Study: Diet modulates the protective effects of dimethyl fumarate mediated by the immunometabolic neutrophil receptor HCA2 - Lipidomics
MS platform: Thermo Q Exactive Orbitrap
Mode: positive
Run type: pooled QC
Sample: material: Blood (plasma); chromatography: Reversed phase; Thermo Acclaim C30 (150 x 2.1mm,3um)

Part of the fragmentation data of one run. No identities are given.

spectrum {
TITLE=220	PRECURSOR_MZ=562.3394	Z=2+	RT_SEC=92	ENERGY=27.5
|| M/Z || Abundance % ||
|| 81.2176 || 40 ||
|| 91.7622 || 41 ||
|| 91.9493 || 100 ||
|| 91.9546 || 88 ||
|| 270.6624 || 47 ||
|| 536.5331 || 46 ||
|| 994.6009 || 55 ||
|| 1011.6326 || 61 ||
}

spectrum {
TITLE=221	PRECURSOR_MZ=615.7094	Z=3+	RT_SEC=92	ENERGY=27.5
|| M/Z || Abundance % ||
|| 133.0861 || 100 ||
|| 143.0061 || 44 ||
|| 165.2369 || 42 ||
|| 232.0695 || 66 ||
|| 256.3177 || 47 ||
|| 314.2881 || 52 ||
|| 474.6091 || 60 ||
|| 693.7584 || 72 ||
|| 725.7903 || 71 ||
|| 830.9431 || 72 ||
|| 1312.7217 || 72 ||
}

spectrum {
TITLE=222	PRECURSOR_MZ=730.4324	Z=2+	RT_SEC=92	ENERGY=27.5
|| M/Z || Abundance % ||
|| 111.0445 || 12 ||
|| 113.0597 || 7 ||
|| 127.0295 || 6 ||
|| 131.0704 || 9 ||
|| 133.0865 || 100 ||
|| 134.0898 || 9 ||
|| 137.0605 || 10 ||
|| 155.0709 || 9 ||
|| 161.8840 || 6 ||
|| 163.4707 || 6 ||
|| 177.1128 || 24 ||
|| 189.6608 || 5 ||
|| 761.2327 || 7 ||
|| 928.2217 || 6 ||
|| 1021.3266 || 7 ||
|| 1420.7994 || 7 ||
|| 1421.8036 || 11 ||
}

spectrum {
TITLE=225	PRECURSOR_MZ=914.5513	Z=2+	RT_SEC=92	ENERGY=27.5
|| M/Z || Abundance % ||
|| 133.0862 || 100 ||
|| 218.0576 || 26 ||
|| 422.2137 || 41 ||
|| 678.1920 || 42 ||
|| 1234.7119 || 47 ||
|| 1566.0322 || 44 ||
|| 1723.0142 || 46 ||
}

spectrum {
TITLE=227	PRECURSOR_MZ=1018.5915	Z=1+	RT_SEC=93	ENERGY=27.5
|| M/Z || Abundance % ||
|| 89.0600 || 100 ||
|| 91.9485 || 47 ||
|| 91.9543 || 50 ||
|| 98.9678 || 18 ||
|| 99.1278 || 20 ||
|| 133.0865 || 66 ||
|| 263.0183 || 28 ||
|| 962.3786 || 28 ||
}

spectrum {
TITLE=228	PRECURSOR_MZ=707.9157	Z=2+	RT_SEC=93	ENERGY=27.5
|| M/Z || Abundance % ||
|| 99.0446 || 7 ||
|| 104.7920 || 6 ||
|| 111.0446 || 9 ||
|| 113.0605 || 8 ||
|| 131.0707 || 9 ||
|| 133.0865 || 100 ||
|| 137.0604 || 6 ||
|| 155.0708 || 9 ||
|| 177.1129 || 23 ||
|| 227.0273 || 5 ||
|| 239.1512 || 7 ||
|| 283.1761 || 8 ||
|| 327.2041 || 8 ||
|| 378.2785 || 5 ||
|| 911.0775 || 6 ||
|| 941.7952 || 7 ||
|| 1071.9783 || 6 ||
|| 1376.7523 || 10 ||
}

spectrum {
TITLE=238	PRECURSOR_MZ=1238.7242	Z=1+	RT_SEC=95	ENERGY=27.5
|| M/Z || Abundance % ||
|| 89.0601 || 83 ||
|| 91.9519 || 100 ||
|| 124.9803 || 35 ||
|| 133.0866 || 33 ||
|| 210.2497 || 30 ||
|| 629.2838 || 36 ||
}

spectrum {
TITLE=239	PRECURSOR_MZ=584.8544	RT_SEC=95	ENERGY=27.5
|| M/Z || Abundance % ||
|| 57.0340 || 68 ||
|| 89.0601 || 88 ||
|| 91.9489 || 100 ||
|| 91.9538 || 100 ||
|| 325.1915 || 57 ||
|| 454.2303 || 65 ||
|| 543.4592 || 60 ||
|| 557.7357 || 70 ||
}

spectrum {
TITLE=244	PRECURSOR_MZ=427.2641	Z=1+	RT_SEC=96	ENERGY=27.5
|| M/Z || Abundance % ||
|| 427.1480 || 1 ||
|| 427.2686 || 100 ||
}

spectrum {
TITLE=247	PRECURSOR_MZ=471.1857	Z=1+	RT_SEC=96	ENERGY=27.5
|| M/Z || Abundance % ||
|| 70.0655 || 4 ||
|| 91.9501 || 4 ||
|| 98.1315 || 2 ||
|| 112.1080 || 2 ||
|| 120.0813 || 7 ||
|| 133.0691 || 2 ||
|| 146.0609 || 7 ||
|| 161.0718 || 7 ||
|| 219.1753 || 38 ||
|| 224.0726 || 2 ||
|| 234.9968 || 2 ||
|| 235.0908 || 100 ||
|| 237.1064 || 4 ||
|| 253.1018 || 8 ||
|| 277.7986 || 2 ||
|| 316.2747 || 2 ||
|| 382.1603 || 2 ||
}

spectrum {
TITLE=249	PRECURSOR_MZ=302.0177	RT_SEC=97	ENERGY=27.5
|| M/Z || Abundance % ||
|| 70.0655 || 2 ||
|| 91.9532 || 1 ||
|| 112.1001 || 6 ||
|| 158.0608 || 8 ||
|| 172.0291 || 1 ||
|| 201.0675 || 2 ||
|| 217.0285 || 1 ||
|| 227.1189 || 100 ||
|| 243.0074 || 1 ||
|| 259.0904 || 1 ||
|| 261.1465 || 2 ||
|| 270.1248 || 89 ||
}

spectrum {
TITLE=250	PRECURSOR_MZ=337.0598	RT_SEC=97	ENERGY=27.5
|| M/Z || Abundance % ||
|| 69.0197 || 2 ||
|| 91.9475 || 4 ||
|| 91.9537 || 7 ||
|| 132.0038 || 6 ||
|| 138.0528 || 5 ||
|| 178.0502 || 2 ||
|| 203.0773 || 11 ||
|| 204.0253 || 26 ||
|| 221.0885 || 7 ||
|| 233.0520 || 3 ||
|| 247.0687 || 7 ||
|| 279.0574 || 13 ||
|| 317.1134 || 2 ||
|| 317.8890 || 3 ||
|| 337.0631 || 100 ||
}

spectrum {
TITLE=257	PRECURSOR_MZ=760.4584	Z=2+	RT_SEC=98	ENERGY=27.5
|| M/Z || Abundance % ||
|| 133.0865 || 100 ||
|| 155.0707 || 9 ||
|| 177.1136 || 30 ||
|| 195.1242 || 9 ||
|| 247.9620 || 8 ||
|| 554.6862 || 8 ||
|| 1073.7029 || 9 ||
}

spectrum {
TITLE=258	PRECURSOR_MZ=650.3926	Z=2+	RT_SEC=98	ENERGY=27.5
|| M/Z || Abundance % ||
|| 91.9522 || 100 ||
|| 121.5930 || 22 ||
|| 133.0868 || 100 ||
|| 149.2406 || 28 ||
|| 294.9203 || 26 ||
|| 764.3963 || 31 ||
}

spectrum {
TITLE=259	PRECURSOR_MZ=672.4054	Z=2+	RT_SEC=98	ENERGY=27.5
|| M/Z || Abundance % ||
|| 100.9662 || 13 ||
|| 118.6621 || 12 ||
|| 120.2150 || 12 ||
|| 133.0864 || 100 ||
|| 165.0002 || 15 ||
|| 177.1128 || 25 ||
|| 274.0418 || 13 ||
|| 315.0831 || 22 ||
|| 337.0641 || 54 ||
|| 381.0262 || 36 ||
|| 505.3195 || 14 ||
|| 575.5421 || 16 ||
|| 664.7459 || 16 ||
|| 1210.2069 || 16 ||
}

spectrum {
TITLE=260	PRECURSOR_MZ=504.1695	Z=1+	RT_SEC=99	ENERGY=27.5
|| M/Z || Abundance % ||
|| 120.0812 || 2 ||
|| 125.0160 || 8 ||
|| 146.0606 || 74 ||
|| 148.0048 || 2 ||
|| 175.0874 || 7 ||
|| 179.0630 || 7 ||
|| 203.1191 || 8 ||
|| 207.0579 || 4 ||
|| 219.1136 || 2 ||
|| 238.1003 || 6 ||
|| 267.0579 || 2 ||
|| 267.0807 || 100 ||
|| 297.1169 || 1 ||
|| 298.1237 || 5 ||
|| 504.1741 || 11 ||
}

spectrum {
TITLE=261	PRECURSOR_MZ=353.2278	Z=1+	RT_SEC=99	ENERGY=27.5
|| M/Z || Abundance % ||
|| 91.9510 || 1 ||
|| 223.1311 || 1 ||
|| 239.0695 || 1 ||
|| 309.0401 || 1 ||
|| 353.2310 || 100 ||
}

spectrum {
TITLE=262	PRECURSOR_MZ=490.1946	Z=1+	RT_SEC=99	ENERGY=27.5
|| M/Z || Abundance % ||
|| 66.2573 || 91 ||
|| 69.5965 || 76 ||
|| 72.3571 || 86 ||
|| 79.1541 || 97 ||
|| 97.2081 || 100 ||
|| 97.8758 || 87 ||
|| 110.7925 || 89 ||
|| 200.0838 || 100 ||
}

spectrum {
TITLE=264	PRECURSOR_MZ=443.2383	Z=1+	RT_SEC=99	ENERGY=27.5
|| M/Z || Abundance % ||
|| 70.0269 || 8 ||
|| 91.9509 || 23 ||
|| 329.8188 || 11 ||
|| 431.8608 || 11 ||
|| 443.2416 || 100 ||
}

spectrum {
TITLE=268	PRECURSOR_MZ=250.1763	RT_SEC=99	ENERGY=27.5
|| M/Z || Abundance % ||
|| 50.0303 || 1 ||
|| 91.9500 || 5 ||
|| 91.9555 || 2 ||
|| 159.0236 || 1 ||
|| 209.0551 || 4 ||
|| 218.9582 || 1 ||
|| 250.1787 || 100 ||
}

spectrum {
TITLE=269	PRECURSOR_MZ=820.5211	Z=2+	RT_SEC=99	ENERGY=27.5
|| M/Z || Abundance % ||
|| 127.0972 || 18 ||
|| 133.0858 || 100 ||
|| 137.4361 || 24 ||
|| 154.0322 || 25 ||
|| 155.0711 || 24 ||
|| 169.5994 || 27 ||
|| 177.1134 || 50 ||
|| 187.9977 || 26 ||
|| 271.6180 || 31 ||
|| 307.3638 || 35 ||
|| 380.2599 || 31 ||
|| 426.4781 || 38 ||
|| 723.3931 || 45 ||
|| 1068.8618 || 52 ||
|| 1106.8813 || 44 ||
}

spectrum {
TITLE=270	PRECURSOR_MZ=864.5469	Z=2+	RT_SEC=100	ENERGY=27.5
|| M/Z || Abundance % ||
|| 125.5646 || 38 ||
|| 133.0866 || 100 ||
|| 173.9664 || 45 ||
|| 177.1126 || 78 ||
|| 178.0009 || 51 ||
|| 179.5705 || 48 ||
|| 186.2423 || 46 ||
|| 194.6940 || 57 ||
|| 239.6530 || 48 ||
|| 242.0099 || 52 ||
|| 258.3706 || 54 ||
|| 280.3987 || 64 ||
|| 323.2599 || 62 ||
|| 329.2262 || 63 ||
|| 1681.6924 || 99 ||
}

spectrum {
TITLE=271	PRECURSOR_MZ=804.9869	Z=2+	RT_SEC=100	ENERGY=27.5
|| M/Z || Abundance % ||
|| 131.0700 || 13 ||
|| 133.0866 || 100 ||
|| 133.3817 || 13 ||
|| 142.1820 || 13 ||
|| 143.6664 || 14 ||
|| 177.1126 || 25 ||
|| 331.7188 || 19 ||
|| 381.6058 || 23 ||
|| 717.0535 || 25 ||
|| 936.3029 || 27 ||
}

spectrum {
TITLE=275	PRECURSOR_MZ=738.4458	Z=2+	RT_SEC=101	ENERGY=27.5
|| M/Z || Abundance % ||
|| 122.7897 || 8 ||
|| 132.0542 || 9 ||
|| 133.0865 || 100 ||
|| 137.0606 || 10 ||
|| 164.7813 || 9 ||
|| 167.4637 || 8 ||
|| 177.1129 || 29 ||
|| 180.0642 || 9 ||
|| 271.6610 || 8 ||
|| 515.6174 || 11 ||
|| 707.2230 || 10 ||
|| 745.5942 || 11 ||
|| 967.9758 || 10 ||
|| 1201.3679 || 11 ||
|| 1466.5190 || 11 ||
}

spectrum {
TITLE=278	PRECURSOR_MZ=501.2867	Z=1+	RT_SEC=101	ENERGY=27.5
|| M/Z || Abundance % ||
|| 76.9234 || 4 ||
|| 91.9527 || 8 ||
|| 122.0722 || 12 ||
|| 123.0799 || 6 ||
|| 124.0883 || 4 ||
|| 139.0985 || 8 ||
|| 200.7623 || 4 ||
|| 204.9664 || 4 ||
|| 219.1755 || 76 ||
|| 265.1131 || 12 ||
|| 267.9290 || 4 ||
|| 283.1234 || 54 ||
|| 390.9099 || 4 ||
|| 501.2917 || 100 ||
}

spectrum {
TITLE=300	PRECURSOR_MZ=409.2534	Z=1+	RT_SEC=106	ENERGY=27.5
|| M/Z || Abundance % ||
|| 91.9536 || 1 ||
|| 409.2577 || 100 ||
}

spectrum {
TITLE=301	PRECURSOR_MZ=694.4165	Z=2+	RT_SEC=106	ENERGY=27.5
|| M/Z || Abundance % ||
|| 133.0867 || 100 ||
|| 212.2448 || 17 ||
|| 232.2860 || 17 ||
|| 298.8800 || 14 ||
|| 332.2881 || 19 ||
|| 358.3002 || 18 ||
|| 734.7281 || 19 ||
|| 817.5549 || 21 ||
|| 974.9056 || 17 ||
}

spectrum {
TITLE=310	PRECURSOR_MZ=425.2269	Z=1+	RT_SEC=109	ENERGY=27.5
|| M/Z || Abundance % ||
|| 54.9295 || 19 ||
|| 91.9510 || 86 ||
|| 117.9449 || 26 ||
|| 291.0995 || 25 ||
|| 419.0917 || 26 ||
|| 425.2315 || 100 ||
}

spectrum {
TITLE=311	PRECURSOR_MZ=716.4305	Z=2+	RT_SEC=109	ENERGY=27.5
|| M/Z || Abundance % ||
|| 124.3195 || 27 ||
|| 133.0865 || 100 ||
|| 150.1051 || 26 ||
|| 199.7574 || 29 ||
|| 212.7664 || 33 ||
|| 294.6661 || 26 ||
|| 491.6814 || 30 ||
|| 589.6783 || 32 ||
|| 1290.5706 || 41 ||
}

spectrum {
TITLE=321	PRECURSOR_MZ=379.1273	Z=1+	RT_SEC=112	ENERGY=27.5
|| M/Z || Abundance % ||
|| 56.9114 || 46 ||
|| 91.9535 || 64 ||
|| 160.0770 || 100 ||
|| 161.0066 || 45 ||
|| 233.1542 || 56 ||
|| 338.8768 || 52 ||
}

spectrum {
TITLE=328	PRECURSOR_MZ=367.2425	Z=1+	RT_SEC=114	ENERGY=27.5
|| M/Z || Abundance % ||
|| 76.1084 || 4 ||
|| 91.9531 || 7 ||
|| 118.9740 || 4 ||
|| 228.9604 || 5 ||
|| 367.2472 || 100 ||
}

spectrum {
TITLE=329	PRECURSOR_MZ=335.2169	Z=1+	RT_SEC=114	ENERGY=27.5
|| M/Z || Abundance % ||
|| 60.9751 || 1 ||
|| 91.9496 || 2 ||
|| 335.2204 || 100 ||
}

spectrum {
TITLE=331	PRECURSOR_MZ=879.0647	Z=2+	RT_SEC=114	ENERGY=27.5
|| M/Z || Abundance % ||
|| 133.0861 || 84 ||
|| 144.4552 || 28 ||
|| 177.1119 || 49 ||
|| 212.5966 || 30 ||
|| 238.1018 || 32 ||
|| 246.5347 || 32 ||
|| 307.2653 || 100 ||
|| 440.3800 || 40 ||
|| 771.2419 || 43 ||
|| 1161.8627 || 52 ||
|| 1414.3064 || 54 ||
}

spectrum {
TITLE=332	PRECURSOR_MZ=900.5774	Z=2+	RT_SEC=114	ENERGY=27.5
|| M/Z || Abundance % ||
|| 123.9193 || 22 ||
|| 133.0864 || 100 ||
|| 154.0593 || 26 ||
|| 163.1990 || 30 ||
|| 193.6239 || 33 ||
|| 307.2646 || 64 ||
|| 343.5670 || 58 ||
|| 526.1766 || 47 ||
|| 568.4083 || 59 ||
|| 1270.5126 || 53 ||
|| 1374.7385 || 64 ||
}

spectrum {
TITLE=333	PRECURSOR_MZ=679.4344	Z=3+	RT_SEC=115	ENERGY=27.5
|| M/Z || Abundance % ||
|| 159.8788 || 3 ||
|| 171.0137 || 3 ||
|| 204.4258 || 4 ||
|| 227.2803 || 4 ||
|| 233.8712 || 4 ||
|| 332.5856 || 4 ||
|| 451.5977 || 4 ||
|| 462.1156 || 5 ||
|| 679.4415 || 100 ||
|| 1562.9198 || 6 ||
}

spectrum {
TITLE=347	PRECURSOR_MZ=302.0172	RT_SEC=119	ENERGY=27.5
|| M/Z || Abundance % ||
|| 70.0656 || 30 ||
|| 91.9495 || 34 ||
|| 91.9543 || 22 ||
|| 112.1000 || 100 ||
|| 170.0822 || 21 ||
}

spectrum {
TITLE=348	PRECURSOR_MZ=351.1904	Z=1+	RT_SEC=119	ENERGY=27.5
|| M/Z || Abundance % ||
|| 91.9542 || 100 ||
|| 271.0289 || 41 ||
|| 314.8955 || 42 ||
|| 340.3052 || 47 ||
}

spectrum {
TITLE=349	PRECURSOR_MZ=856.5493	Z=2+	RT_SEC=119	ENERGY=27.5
|| M/Z || Abundance % ||
|| 133.0859 || 100 ||
|| 133.0943 || 17 ||
|| 138.4609 || 16 ||
|| 177.1129 || 34 ||
|| 307.2636 || 59 ||
}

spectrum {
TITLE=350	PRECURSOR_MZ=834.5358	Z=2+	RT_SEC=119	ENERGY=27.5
|| M/Z || Abundance % ||
|| 123.5562 || 23 ||
|| 133.0862 || 80 ||
|| 177.1125 || 50 ||
|| 230.6551 || 39 ||
|| 240.2418 || 35 ||
|| 307.2648 || 100 ||
|| 418.6944 || 42 ||
|| 505.4726 || 40 ||
|| 656.3513 || 46 ||
|| 1123.3923 || 47 ||
}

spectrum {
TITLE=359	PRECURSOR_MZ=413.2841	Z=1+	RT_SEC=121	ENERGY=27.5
|| M/Z || Abundance % ||
|| 53.9813 || 3 ||
|| 73.8968 || 3 ||
|| 91.9506 || 8 ||
|| 136.8677 || 3 ||
|| 152.0253 || 3 ||
|| 237.1068 || 5 ||
|| 237.8779 || 3 ||
|| 353.0288 || 8 ||
|| 413.2892 || 100 ||
}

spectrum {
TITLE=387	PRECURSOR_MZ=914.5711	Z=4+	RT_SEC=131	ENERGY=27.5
|| M/Z || Abundance % ||
|| 301.7393 || 39 ||
|| 309.2800 || 100 ||
|| 383.7307 || 39 ||
|| 461.2675 || 49 ||
|| 3043.7007 || 73 ||
}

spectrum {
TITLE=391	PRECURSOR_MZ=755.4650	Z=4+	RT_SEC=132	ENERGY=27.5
|| M/Z || Abundance % ||
|| 225.1570 || 6 ||
|| 286.1366 || 6 ||
|| 302.9246 || 6 ||
|| 309.2793 || 8 ||
|| 353.2791 || 7 ||
|| 510.4676 || 7 ||
|| 755.4740 || 100 ||
|| 968.2630 || 9 ||
}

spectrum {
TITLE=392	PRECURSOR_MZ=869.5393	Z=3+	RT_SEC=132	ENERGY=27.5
|| M/Z || Abundance % ||
|| 227.7621 || 47 ||
|| 261.2508 || 67 ||
|| 274.6968 || 54 ||
|| 307.2656 || 94 ||
|| 309.2817 || 91 ||
|| 324.5974 || 58 ||
|| 329.4846 || 66 ||
|| 332.1097 || 61 ||
|| 352.3968 || 67 ||
|| 411.3630 || 61 ||
|| 457.3073 || 69 ||
|| 567.1345 || 65 ||
|| 1475.1423 || 83 ||
|| 1594.1696 || 87 ||
|| 1782.8971 || 100 ||
}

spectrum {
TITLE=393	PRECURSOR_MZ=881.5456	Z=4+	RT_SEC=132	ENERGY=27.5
|| M/Z || Abundance % ||
|| 258.7828 || 49 ||
|| 307.2618 || 52 ||
|| 309.2810 || 100 ||
|| 412.4998 || 52 ||
|| 458.2473 || 53 ||
|| 568.3765 || 63 ||
|| 871.2026 || 63 ||
|| 1828.0697 || 76 ||
}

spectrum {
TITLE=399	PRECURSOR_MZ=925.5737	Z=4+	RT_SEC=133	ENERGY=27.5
|| M/Z || Abundance % ||
|| 676.6921 || 85 ||
|| 1014.2947 || 100 ||
|| 1019.7367 || 95 ||
}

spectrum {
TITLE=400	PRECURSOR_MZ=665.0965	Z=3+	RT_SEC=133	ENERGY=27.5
|| M/Z || Abundance % ||
|| 145.4031 || 16 ||
|| 150.3740 || 16 ||
|| 216.0332 || 24 ||
|| 229.2061 || 22 ||
|| 286.9928 || 100 ||
|| 485.2080 || 70 ||
|| 649.7514 || 27 ||
|| 1116.9865 || 30 ||
}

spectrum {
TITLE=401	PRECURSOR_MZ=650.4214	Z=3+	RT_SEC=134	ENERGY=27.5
|| M/Z || Abundance % ||
|| 145.9779 || 43 ||
|| 146.1971 || 45 ||
|| 149.0950 || 53 ||
|| 158.1700 || 59 ||
|| 179.8809 || 57 ||
|| 193.5331 || 58 ||
|| 298.9763 || 65 ||
|| 345.6478 || 98 ||
|| 350.7359 || 76 ||
|| 354.8147 || 65 ||
|| 415.2185 || 91 ||
|| 462.1595 || 81 ||
|| 726.3332 || 84 ||
|| 1797.1797 || 100 ||
}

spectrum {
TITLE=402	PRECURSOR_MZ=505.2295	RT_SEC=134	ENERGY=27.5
|| M/Z || Abundance % ||
|| 51.9242 || 19 ||
|| 72.9377 || 24 ||
|| 91.9531 || 100 ||
|| 146.9828 || 41 ||
|| 233.8312 || 28 ||
|| 328.0838 || 35 ||
|| 430.2324 || 28 ||
|| 455.2932 || 30 ||
|| 505.2352 || 35 ||
}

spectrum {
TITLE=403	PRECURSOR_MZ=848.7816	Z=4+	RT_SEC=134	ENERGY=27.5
|| M/Z || Abundance % ||
|| 304.1735 || 55 ||
|| 307.2623 || 72 ||
|| 309.2792 || 70 ||
|| 348.7885 || 57 ||
|| 378.0116 || 55 ||
|| 624.9983 || 76 ||
|| 1592.4095 || 87 ||
|| 2124.6301 || 80 ||
|| 3079.2078 || 100 ||
}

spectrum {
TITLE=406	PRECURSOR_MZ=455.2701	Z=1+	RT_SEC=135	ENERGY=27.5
|| M/Z || Abundance % ||
|| 120.0813 || 24 ||
|| 219.1753 || 100 ||
|| 237.1065 || 17 ||
|| 455.2742 || 10 ||
}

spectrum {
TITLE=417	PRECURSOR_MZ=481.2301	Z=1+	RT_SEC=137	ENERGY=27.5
|| M/Z || Abundance % ||
|| 72.0619 || 15 ||
|| 91.9513 || 56 ||
|| 146.9825 || 78 ||
|| 184.0742 || 61 ||
|| 275.1901 || 18 ||
|| 320.1927 || 21 ||
|| 335.3445 || 20 ||
|| 445.8842 || 19 ||
|| 481.2366 || 100 ||
}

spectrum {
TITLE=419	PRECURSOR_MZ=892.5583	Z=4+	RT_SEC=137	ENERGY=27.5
|| M/Z || Abundance % ||
|| 247.8860 || 34 ||
|| 259.8331 || 38 ||
|| 273.2056 || 39 ||
|| 301.6423 || 37 ||
|| 306.8018 || 38 ||
|| 307.2655 || 55 ||
|| 309.2795 || 100 ||
|| 412.0793 || 43 ||
|| 476.8743 || 46 ||
|| 564.8647 || 53 ||
|| 817.6150 || 53 ||
|| 880.6882 || 51 ||
|| 894.4059 || 54 ||
|| 1222.7810 || 59 ||
|| 1595.3369 || 63 ||
|| 1669.3978 || 60 ||
|| 1899.0880 || 58 ||
|| 2327.7136 || 65 ||
}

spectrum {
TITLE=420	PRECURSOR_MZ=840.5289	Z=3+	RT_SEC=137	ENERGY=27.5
|| M/Z || Abundance % ||
|| 177.1129 || 82 ||
|| 284.5414 || 34 ||
|| 307.2644 || 49 ||
|| 309.2812 || 100 ||
|| 421.4882 || 36 ||
|| 487.3546 || 43 ||
|| 526.0292 || 38 ||
|| 622.3568 || 44 ||
|| 1020.5034 || 47 ||
|| 1146.8586 || 46 ||
|| 1806.7728 || 52 ||
|| 2081.3408 || 57 ||
|| 2242.6748 || 60 ||
}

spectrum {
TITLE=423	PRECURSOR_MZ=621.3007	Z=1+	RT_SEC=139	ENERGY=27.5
|| M/Z || Abundance % ||
|| 80.8861 || 19 ||
|| 91.9488 || 36 ||
|| 91.9543 || 39 ||
|| 98.9845 || 24 ||
|| 155.0105 || 22 ||
|| 185.1341 || 29 ||
|| 203.1805 || 23 ||
|| 269.2264 || 100 ||
|| 269.8302 || 21 ||
|| 271.9370 || 20 ||
|| 279.1824 || 20 ||
|| 287.2378 || 79 ||
|| 361.2748 || 88 ||
|| 381.0576 || 22 ||
|| 434.0661 || 21 ||
}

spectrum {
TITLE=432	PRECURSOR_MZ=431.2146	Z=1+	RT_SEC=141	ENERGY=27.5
|| M/Z || Abundance % ||
|| 89.9938 || 3 ||
|| 91.9482 || 7 ||
|| 91.9538 || 8 ||
|| 146.9823 || 52 ||
|| 240.2285 || 3 ||
|| 285.2427 || 32 ||
|| 293.3513 || 3 ||
|| 296.8963 || 3 ||
|| 431.2186 || 100 ||
}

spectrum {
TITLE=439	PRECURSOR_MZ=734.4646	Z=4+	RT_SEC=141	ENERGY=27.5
|| M/Z || Abundance % ||
|| 309.2804 || 100 ||
|| 358.9954 || 44 ||
|| 363.3381 || 51 ||
|| 445.0793 || 55 ||
|| 534.7353 || 55 ||
|| 646.9945 || 83 ||
|| 1230.0760 || 65 ||
|| 1554.8129 || 78 ||
}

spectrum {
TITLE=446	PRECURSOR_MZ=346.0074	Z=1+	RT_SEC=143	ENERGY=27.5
|| M/Z || Abundance % ||
|| 115.1236 || 37 ||
|| 254.2568 || 28 ||
|| 302.0315 || 100 ||
}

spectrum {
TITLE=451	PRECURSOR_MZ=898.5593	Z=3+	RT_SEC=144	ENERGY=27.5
|| M/Z || Abundance % ||
|| 218.0414 || 20 ||
|| 307.2641 || 100 ||
|| 309.2808 || 67 ||
|| 331.1822 || 23 ||
|| 896.9484 || 34 ||
|| 1059.3420 || 41 ||
|| 1089.3313 || 29 ||
|| 1721.5984 || 34 ||
|| 2651.0742 || 36 ||
}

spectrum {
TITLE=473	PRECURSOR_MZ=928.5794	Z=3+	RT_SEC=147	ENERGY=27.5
|| M/Z || Abundance % ||
|| 226.3210 || 21 ||
|| 273.6201 || 23 ||
|| 283.1784 || 30 ||
|| 307.2654 || 97 ||
|| 308.2688 || 38 ||
|| 309.2814 || 100 ||
|| 319.1406 || 23 ||
|| 371.7745 || 24 ||
|| 1001.5306 || 32 ||
|| 1112.9250 || 31 ||
}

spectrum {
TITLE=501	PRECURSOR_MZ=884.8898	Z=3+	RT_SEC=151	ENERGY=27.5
|| M/Z || Abundance % ||
|| 195.1238 || 14 ||
|| 201.4288 || 10 ||
|| 221.1385 || 9 ||
|| 239.1500 || 18 ||
|| 243.1253 || 12 ||
|| 256.9379 || 9 ||
|| 283.1755 || 12 ||
|| 287.1500 || 11 ||
|| 307.2654 || 55 ||
|| 309.2802 || 100 ||
|| 310.2824 || 21 ||
|| 327.1993 || 19 ||
|| 371.2277 || 16 ||
|| 375.2049 || 15 ||
|| 752.9439 || 13 ||
|| 1612.5020 || 18 ||
|| 2087.6116 || 19 ||
|| 2292.8394 || 18 ||
}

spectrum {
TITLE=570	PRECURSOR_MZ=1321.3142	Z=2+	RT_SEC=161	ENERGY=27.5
|| M/Z || Abundance % ||
|| 215.7306 || 1 ||
|| 345.9122 || 1 ||
|| 382.2743 || 2 ||
|| 433.1462 || 2 ||
|| 483.1892 || 1 ||
|| 483.2503 || 95 ||
|| 484.2555 || 5 ||
|| 503.6208 || 2 ||
|| 534.3582 || 3 ||
|| 542.2426 || 1 ||
|| 542.3240 || 100 ||
|| 543.3300 || 5 ||
|| 595.0152 || 2 ||
|| 970.8074 || 2 ||
|| 1061.6644 || 6 ||
|| 1229.8721 || 2 ||
|| 1867.7661 || 2 ||
}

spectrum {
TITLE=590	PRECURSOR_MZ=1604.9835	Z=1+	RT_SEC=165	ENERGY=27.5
|| M/Z || Abundance % ||
|| 132.7180 || 4 ||
|| 146.9821 || 9 ||
|| 151.5903 || 5 ||
|| 168.5325 || 4 ||
|| 213.3315 || 5 ||
|| 448.1582 || 7 ||
|| 483.2495 || 100 ||
|| 484.2531 || 33 ||
|| 507.2524 || 32 ||
|| 508.2516 || 12 ||
|| 542.3236 || 59 ||
|| 543.3278 || 19 ||
|| 549.8864 || 9 ||
|| 566.3229 || 12 ||
|| 954.7442 || 8 ||
|| 1425.7347 || 9 ||
|| 1538.5803 || 9 ||
}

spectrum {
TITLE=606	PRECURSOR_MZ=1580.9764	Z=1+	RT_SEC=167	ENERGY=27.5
|| M/Z || Abundance % ||
|| 112.2184 || 3 ||
|| 146.9825 || 7 ||
|| 203.4896 || 4 ||
|| 204.2063 || 3 ||
|| 221.8766 || 3 ||
|| 225.4992 || 4 ||
|| 227.2837 || 4 ||
|| 317.3477 || 4 ||
|| 327.2215 || 4 ||
|| 432.7902 || 5 ||
|| 450.2918 || 6 ||
|| 483.2502 || 100 ||
|| 483.3171 || 7 ||
|| 540.0038 || 5 ||
|| 542.3251 || 64 ||
|| 550.8754 || 5 ||
|| 1171.9540 || 6 ||
|| 1312.1801 || 6 ||
}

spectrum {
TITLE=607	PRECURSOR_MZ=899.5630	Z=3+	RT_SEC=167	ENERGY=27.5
|| M/Z || Abundance % ||
|| 221.1389 || 5 ||
|| 239.1499 || 7 ||
|| 243.1241 || 3 ||
|| 265.2523 || 2 ||
|| 269.1385 || 2 ||
|| 283.1765 || 11 ||
|| 287.1501 || 3 ||
|| 307.2641 || 5 ||
|| 309.2799 || 100 ||
|| 310.2826 || 19 ||
|| 327.2028 || 8 ||
|| 331.1769 || 4 ||
|| 371.2292 || 6 ||
|| 375.2038 || 5 ||
|| 415.2569 || 5 ||
|| 419.2281 || 4 ||
|| 547.3419 || 2 ||
|| 563.9344 || 2 ||
}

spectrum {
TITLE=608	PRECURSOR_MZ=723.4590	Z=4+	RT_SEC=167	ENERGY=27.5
|| M/Z || Abundance % ||
|| 198.6604 || 4 ||
|| 199.0965 || 5 ||
|| 221.1393 || 5 ||
|| 243.1224 || 5 ||
|| 283.1775 || 7 ||
|| 283.2639 || 17 ||
|| 309.2800 || 100 ||
|| 310.2838 || 19 ||
|| 376.3036 || 5 ||
|| 487.0718 || 5 ||
|| 555.5663 || 5 ||
|| 957.2909 || 6 ||
|| 987.6751 || 6 ||
|| 1081.0947 || 6 ||
|| 1292.5682 || 7 ||
|| 1746.2324 || 6 ||
|| 1893.6301 || 7 ||
|| 2471.0178 || 6 ||
}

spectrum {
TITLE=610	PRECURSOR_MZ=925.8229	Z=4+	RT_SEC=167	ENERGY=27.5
|| M/Z || Abundance % ||
|| 283.1761 || 11 ||
|| 283.2625 || 9 ||
|| 299.4688 || 6 ||
|| 300.1977 || 6 ||
|| 309.2800 || 100 ||
|| 310.2840 || 10 ||
|| 327.2019 || 14 ||
|| 415.2481 || 8 ||
|| 456.5640 || 8 ||
|| 459.2802 || 8 ||
|| 525.6078 || 7 ||
|| 623.7441 || 9 ||
|| 1354.9801 || 12 ||
|| 2829.0769 || 13 ||
|| 3039.0452 || 12 ||
}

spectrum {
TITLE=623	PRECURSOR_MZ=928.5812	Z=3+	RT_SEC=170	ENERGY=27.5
|| M/Z || Abundance % ||
|| 195.1246 || 2 ||
|| 199.0968 || 2 ||
|| 221.1397 || 5 ||
|| 239.1503 || 6 ||
|| 243.1239 || 3 ||
|| 283.1774 || 6 ||
|| 287.1510 || 3 ||
|| 309.2800 || 100 ||
|| 310.2828 || 15 ||
|| 327.2040 || 7 ||
|| 331.1773 || 4 ||
|| 371.2299 || 3 ||
|| 375.2024 || 3 ||
|| 419.2296 || 5 ||
|| 463.2571 || 2 ||
|| 1152.4722 || 3 ||
|| 1512.7188 || 3 ||
|| 1579.4537 || 3 ||
}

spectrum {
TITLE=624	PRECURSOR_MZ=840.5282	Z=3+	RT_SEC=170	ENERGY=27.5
|| M/Z || Abundance % ||
|| 175.0968 || 5 ||
|| 177.1128 || 23 ||
|| 184.0742 || 4 ||
|| 195.1239 || 4 ||
|| 221.1387 || 5 ||
|| 239.1493 || 9 ||
|| 283.1766 || 11 ||
|| 283.2647 || 6 ||
|| 287.1494 || 4 ||
|| 307.2644 || 9 ||
|| 309.2800 || 100 ||
|| 310.2834 || 18 ||
|| 327.2046 || 6 ||
|| 331.1779 || 5 ||
|| 371.2299 || 6 ||
|| 419.2293 || 4 ||
|| 459.2852 || 4 ||
|| 2201.7048 || 4 ||
}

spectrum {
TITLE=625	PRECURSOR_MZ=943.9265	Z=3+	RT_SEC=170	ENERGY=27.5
|| M/Z || Abundance % ||
|| 195.1241 || 3 ||
|| 221.1392 || 5 ||
|| 239.1516 || 4 ||
|| 241.3306 || 2 ||
|| 283.1777 || 6 ||
|| 283.2656 || 3 ||
|| 287.1502 || 3 ||
|| 309.2799 || 100 ||
|| 309.3146 || 5 ||
|| 310.2839 || 25 ||
|| 327.2045 || 7 ||
|| 371.2299 || 4 ||
|| 375.2036 || 5 ||
|| 419.2347 || 3 ||
|| 473.2777 || 3 ||
|| 507.2866 || 3 ||
|| 1119.8972 || 3 ||
|| 1620.7921 || 4 ||
}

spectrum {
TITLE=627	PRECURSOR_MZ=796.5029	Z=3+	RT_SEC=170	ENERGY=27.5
|| M/Z || Abundance % ||
|| 175.0972 || 5 ||
|| 177.1130 || 27 ||
|| 179.8768 || 2 ||
|| 199.0981 || 5 ||
|| 221.1410 || 3 ||
|| 239.1501 || 6 ||
|| 243.1237 || 5 ||
|| 253.5519 || 3 ||
|| 283.1770 || 9 ||
|| 283.2644 || 4 ||
|| 307.2646 || 7 ||
|| 309.2799 || 100 ||
|| 310.2835 || 18 ||
|| 327.2035 || 9 ||
|| 375.2049 || 6 ||
|| 415.2552 || 5 ||
|| 417.7469 || 3 ||
|| 463.2584 || 5 ||
}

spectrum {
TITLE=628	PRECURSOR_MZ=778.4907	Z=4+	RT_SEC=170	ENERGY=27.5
|| M/Z || Abundance % ||
|| 221.1394 || 5 ||
|| 239.1497 || 6 ||
|| 243.1233 || 3 ||
|| 283.1759 || 8 ||
|| 283.2645 || 5 ||
|| 309.2797 || 100 ||
|| 310.2836 || 19 ||
|| 327.2021 || 5 ||
|| 331.1779 || 4 ||
|| 345.8590 || 2 ||
|| 371.2290 || 4 ||
|| 372.2360 || 3 ||
|| 375.2052 || 3 ||
|| 419.2264 || 4 ||
|| 463.2514 || 3 ||
|| 508.4401 || 4 ||
|| 607.6536 || 3 ||
|| 1324.5658 || 3 ||
}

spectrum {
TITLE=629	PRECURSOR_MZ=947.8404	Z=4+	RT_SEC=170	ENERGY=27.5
|| M/Z || Abundance % ||
|| 309.2799 || 100 ||
|| 310.2842 || 20 ||
|| 507.6667 || 12 ||
|| 731.5975 || 12 ||
|| 747.9353 || 12 ||
|| 800.5794 || 18 ||
|| 1104.5519 || 13 ||
|| 2771.4253 || 25 ||
}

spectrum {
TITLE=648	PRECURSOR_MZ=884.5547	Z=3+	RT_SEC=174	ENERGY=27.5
|| M/Z || Abundance % ||
|| 195.1239 || 3 ||
|| 221.1393 || 3 ||
|| 239.1506 || 5 ||
|| 243.1244 || 3 ||
|| 283.1769 || 7 ||
|| 283.2654 || 5 ||
|| 287.1506 || 3 ||
|| 309.2799 || 100 ||
|| 310.2832 || 17 ||
|| 327.2022 || 6 ||
|| 331.1778 || 5 ||
|| 371.2302 || 5 ||
|| 375.2062 || 3 ||
|| 415.2587 || 3 ||
|| 419.2310 || 2 ||
|| 463.2597 || 3 ||
|| 518.3270 || 5 ||
|| 551.3116 || 3 ||
}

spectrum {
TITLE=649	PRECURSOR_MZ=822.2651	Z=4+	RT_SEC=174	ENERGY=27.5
|| M/Z || Abundance % ||
|| 239.1500 || 3 ||
|| 243.1219 || 3 ||
|| 246.0084 || 3 ||
|| 255.8839 || 3 ||
|| 283.1769 || 6 ||
|| 283.2637 || 4 ||
|| 309.2801 || 100 ||
|| 310.2843 || 16 ||
|| 327.2022 || 7 ||
|| 331.1761 || 4 ||
|| 371.2271 || 6 ||
|| 415.2550 || 5 ||
|| 459.2850 || 3 ||
|| 588.6119 || 3 ||
|| 1021.3058 || 3 ||
|| 1525.6091 || 4 ||
|| 2904.4526 || 5 ||
}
